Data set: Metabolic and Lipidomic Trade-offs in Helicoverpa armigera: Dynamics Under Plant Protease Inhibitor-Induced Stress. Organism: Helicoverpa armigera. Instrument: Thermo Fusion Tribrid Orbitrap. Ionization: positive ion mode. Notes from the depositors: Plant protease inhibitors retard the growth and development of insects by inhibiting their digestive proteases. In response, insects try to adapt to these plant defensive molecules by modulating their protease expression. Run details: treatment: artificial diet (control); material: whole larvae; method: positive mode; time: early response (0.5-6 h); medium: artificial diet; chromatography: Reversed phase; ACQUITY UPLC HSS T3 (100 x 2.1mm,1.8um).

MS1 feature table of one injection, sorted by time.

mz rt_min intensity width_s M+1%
595.4941 8.48 2.7e5 9 22
639.4583 8.48 2.7e5 9 -
818.5316 8.48 2.5e5 7 60
749.5052 8.48 2.4e5 6 32
794.5921 8.48 2.3e5 9 62
638.4995 8.48 2.3e5 13 44
430.9139 8.48 2.2e5 107 -
485.4545 8.48 2.2e5 16 -
992.7406 8.48 2.2e5 13 79
593.4780 8.48 2.1e5 11 32
840.5740 8.48 2.1e5 7 64
812.5421 8.48 1.9e5 7 50
460.4155 8.48 1.8e5 16 31
631.4938 8.48 1.8e5 15 33
683.5229 8.48 1.6e5 7 -
725.5067 8.48 1.5e5 7 -
737.5183 8.48 1.5e5 7 -
589.4440 8.48 1.4e5 13 34
611.4283 8.48 1.4e5 9 -
836.5424 8.48 1.3e5 11 -
631.4346 8.48 1.3e5 11 -
684.5413 8.48 1.3e5 9 -
794.5318 8.48 1.3e5 6 -
730.5437 8.48 1.2e5 7 -
637.5160 8.48 1.2e5 9 -
663.4811 8.48 1.2e5 18 35
420.8849 8.48 1.1e5 27 -
633.4710 8.48 1.1e5 9 62
485.4417 8.48 1.1e5 16 -
649.5044 8.48 1.1e5 15 -
635.4267 8.48 1.1e5 7 -
700.4913 8.48 1.1e5 9 -
487.6495 8.48 1.1e5 15 -
638.5355 8.48 1.0e5 7 -
628.5153 8.48 1.0e5 17 -
481.3269 8.48 1.0e5 22 -
577.4451 8.48 1.0e5 9 -
988.7096 8.48 9.9e4 79 63
586.4683 8.48 9.6e4 11 -
788.5451 8.48 9.5e4 11 -
643.4547 8.48 9.5e4 11 -
311.1852 8.48 8.9e4 24 -
658.5260 8.48 8.6e4 11 -
621.4711 8.48 8.4e4 16 -
787.4146 8.48 8.3e4 9 -
573.4512 8.48 8.1e4 11 -
571.4341 8.48 8.1e4 9 -
989.9206 8.48 7.7e4 9 -
315.2530 8.48 7.5e4 11 -
834.6120 8.48 7.2e4 20 -
780.5154 8.48 6.8e4 11 -
661.5407 8.48 5.9e4 9 -
467.2795 8.48 5.9e4 7 -
605.4779 8.48 5.8e4 16 -
949.5140 8.48 5.2e4 24 -
425.3778 8.48 5.1e4 18 -
784.5857 8.48 4.5e4 18 -
309.2424 8.48 3.8e4 16 -
932.6254 8.51 7.5e5 9 60
484.4566 8.51 6.6e5 16 32
664.5153 8.51 5.8e5 21 42
790.5600 8.51 5.5e5 13 51
820.6076 8.51 4.8e5 13 46
758.5785 8.51 4.8e5 11 40
703.5246 8.51 4.4e5 7 44
937.5809 8.51 3.9e5 7 60
633.5095 8.51 3.4e5 11 41
740.5679 8.51 2.9e5 9 46
974.7300 8.51 2.8e5 17 60
758.5350 8.51 2.5e5 28 38
838.5580 8.51 2.1e5 13 50
678.5669 8.51 1.8e5 9 36
557.4569 8.51 1.8e5 19 48
484.4403 8.51 1.6e5 17 -
312.3260 8.51 1.5e5 21 26
670.5525 8.51 1.5e5 26 -
719.5073 8.51 1.4e5 7 -
714.5519 8.51 1.3e5 13 50
384.3836 8.51 1.1e5 9 -
606.4725 8.51 1.1e5 13 -
834.5861 8.51 9.1e4 15 -
986.6937 8.51 8.0e4 22 57
660.4261 8.51 8.0e4 11 53
333.1671 8.51 7.4e4 13 -
928.5402 8.51 7.0e4 30 -
299.2580 8.51 5.5e4 22 -
615.4991 8.51 5.1e4 7 -
533.8424 8.51 5.0e4 42 -
713.4759 8.51 4.9e4 26 -
328.8340 8.51 4.2e4 31 -
410.8560 8.51 4.2e4 24 -
506.4543 8.54 6.7e5 9 36
681.5417 8.54 6.0e5 28 41
663.5314 8.54 3.5e5 11 36
651.5200 8.54 1.1e5 22 -
647.5005 8.54 9.7e4 15 44
834.0623 8.54 4.1e4 22 -
697.6585 8.57 7.5e5 11 48
973.7177 8.57 1.4e5 22 -
586.5409 8.57 1.1e5 13 39
376.2975 8.57 7.0e4 13 -
313.2372 8.57 5.2e4 65 -
577.8690 8.57 4.2e4 76 -
552.4837 8.57 3.9e4 17 -
321.3151 8.60 2.5e5 11 25
422.2943 8.60 5.0e4 13 -
811.5476 8.60 5.0e4 30 -
490.2819 8.60 4.7e4 7 -
615.4871 8.60 4.7e4 43 -
558.2692 8.60 4.6e4 13 -
729.5395 8.63 1.9e5 26 -
961.6515 8.63 1.5e5 13 -
675.6423 8.63 1.4e5 9 -
751.5212 8.63 8.5e4 39 -
303.3044 8.63 4.8e4 8 -
405.3726 8.63 4.4e4 10 -
707.5573 8.66 1.0e6 26 44
816.5755 8.66 8.1e5 22 53
955.5701 8.66 6.0e5 11 62
669.4705 8.66 5.5e5 22 41
730.5022 8.66 2.2e5 21 44
429.3728 8.66 2.0e5 13 31
714.5073 8.66 2.0e5 22 -
395.3672 8.66 1.6e5 11 -
898.5451 8.66 1.0e5 19 61
766.7078 8.66 1.0e5 11 48
657.4824 8.66 9.4e4 10 -
774.5288 8.66 8.9e4 26 38
338.3513 8.66 7.2e4 15 -
508.4583 8.66 5.9e4 37 -
379.2591 8.66 4.3e4 17 -
527.4351 8.66 3.9e4 37 -
777.5474 8.66 3.9e4 9 -
635.4998 8.69 6.8e5 15 39
584.4887 8.69 1.4e5 46 38
431.1929 8.69 9.2e4 15 -
322.3104 8.69 8.5e4 21 -
691.5532 8.69 7.3e4 15 -
580.4340 8.69 7.1e4 13 -
427.2516 8.69 5.1e4 13 -
756.5180 8.73 6.6e5 19 47
874.5447 8.73 6.5e5 15 57
775.5685 8.73 5.6e5 24 -
768.5134 8.73 5.0e5 8 57
647.5124 8.73 3.2e5 19 47
510.4883 8.73 1.6e5 28 -
857.5183 8.73 8.8e4 17 66
879.4996 8.73 8.5e4 15 -
778.5007 8.73 5.9e4 32 -
806.4970 8.73 5.8e4 15 -
688.5207 8.73 4.9e4 21 -
812.0491 8.73 4.6e4 24 -
995.6805 8.73 4.0e4 63 -
661.5156 8.76 6.1e5 17 41
766.4656 8.76 1.6e5 30 54
683.4977 8.76 6.5e4 19 -
415.1468 8.76 6.1e4 13 -
393.3725 8.76 5.0e4 15 -
469.3292 8.76 4.5e4 35 -
595.4335 8.76 4.0e4 19 -
723.4949 8.79 7.2e4 24 82
767.5213 8.79 7.1e4 21 56
745.5074 8.79 6.0e4 28 -
789.5338 8.79 5.8e4 30 107
553.4833 8.79 5.3e4 26 -
441.2976 8.82 2.9e5 34 32
782.5698 8.82 2.0e5 22 -
664.5345 8.82 1.2e5 15 -
591.4044 8.82 1.1e5 9 -
970.6985 8.82 5.5e4 52 -
888.5344 8.82 4.3e4 22 -
492.8845 8.82 3.9e4 35 -
409.3288 8.82 3.8e4 15 -
740.5230 8.85 7.3e5 21 43
574.3775 8.85 5.8e5 11 35
685.5157 8.85 4.7e5 11 52
419.3156 8.85 3.8e5 35 31
468.4776 8.85 2.9e5 15 33
405.2748 8.85 1.7e5 13 26
293.2110 8.85 1.4e5 127 -
596.4525 8.85 9.2e4 11 -
707.4978 8.85 8.4e4 13 42
464.4309 8.85 6.6e4 22 -
489.8163 8.85 5.0e4 103 -
601.3151 8.85 4.8e4 9 -
692.8352 8.85 4.6e4 54 -
689.5468 8.88 7.4e5 21 39
784.4911 8.88 3.2e5 13 41
297.2787 8.88 2.4e5 13 21
826.5387 8.88 1.9e5 13 47
782.4974 8.88 1.1e5 15 54
612.4474 8.88 8.0e4 9 -
618.5459 8.88 6.5e4 9 -
365.3777 8.88 6.5e4 15 -
746.0102 8.88 6.5e4 21 -
511.4916 8.88 6.4e4 28 -
296.2300 8.88 6.0e4 35 -
681.4289 8.88 5.6e4 30 -
265.2525 8.88 5.5e4 11 -
600.5567 8.88 4.6e4 9 -
